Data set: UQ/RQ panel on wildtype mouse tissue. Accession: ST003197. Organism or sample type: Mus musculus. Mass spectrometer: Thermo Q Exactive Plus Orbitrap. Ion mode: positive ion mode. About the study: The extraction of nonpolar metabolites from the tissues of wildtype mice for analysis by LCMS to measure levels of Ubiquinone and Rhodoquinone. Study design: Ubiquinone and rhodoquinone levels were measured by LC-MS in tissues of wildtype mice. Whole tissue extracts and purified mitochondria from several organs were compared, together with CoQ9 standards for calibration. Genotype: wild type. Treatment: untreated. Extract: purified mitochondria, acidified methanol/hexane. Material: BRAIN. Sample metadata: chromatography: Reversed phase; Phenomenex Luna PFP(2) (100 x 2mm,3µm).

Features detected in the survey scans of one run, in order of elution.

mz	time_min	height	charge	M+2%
888.571	11.16	4.7e4	-	-
851.472	11.17	5.9e4	-	-
717.598	11.17	4.3e4	-	-
867.491	11.17	4.2e4	-	-
620.432	11.17	3.5e4	-	-
856.538	11.17	5.3e4	-	-
820.587	11.17	1.1e5	-	-
885.538	11.17	7.8e4	-	-
840.545	11.17	7.0e4	-	-
866.464	11.17	6.4e4	-	-
720.583	11.18	1.1e5	-	-
866.474	11.18	6.7e4	-	-
875.507	11.18	3.5e4	-	-
804.554	11.18	1.1e5	-	-
757.572	11.18	1.0e5	-	-
750.646	11.18	4.0e4	-	-
821.601	11.18	4.5e4	-	-
862.507	11.18	7.6e4	-	-
883.513	11.18	7.6e4	-	-
802.560	11.18	5.1e4	-	-
899.495	11.18	3.9e4	-	-
654.543	11.19	7.3e4	-	-
793.951	11.19	6.1e4	-	-
734.777	11.19	5.2e4	-	-
796.039	11.19	4.4e4	-	-
863.528	11.19	5.2e4	-	-
801.681	11.19	6.5e4	-	-
915.467	11.19	4.4e4	-	-
908.516	11.19	8.6e4	-	-
718.563	11.20	3.9e4	-	-
704.575	11.20	8.8e4	-	-
888.585	11.20	5.8e4	-	-
761.216	11.20	3.7e4	-	-
908.528	11.20	6.9e4	-	-
805.567	11.21	4.9e4	-	-
840.548	11.21	6.3e4	-	-
821.602	11.21	5.7e4	-	-
895.492	11.21	3.4e4	-	-
883.541	11.21	7.5e4	-	-
887.558	11.22	1.0e5	-	-
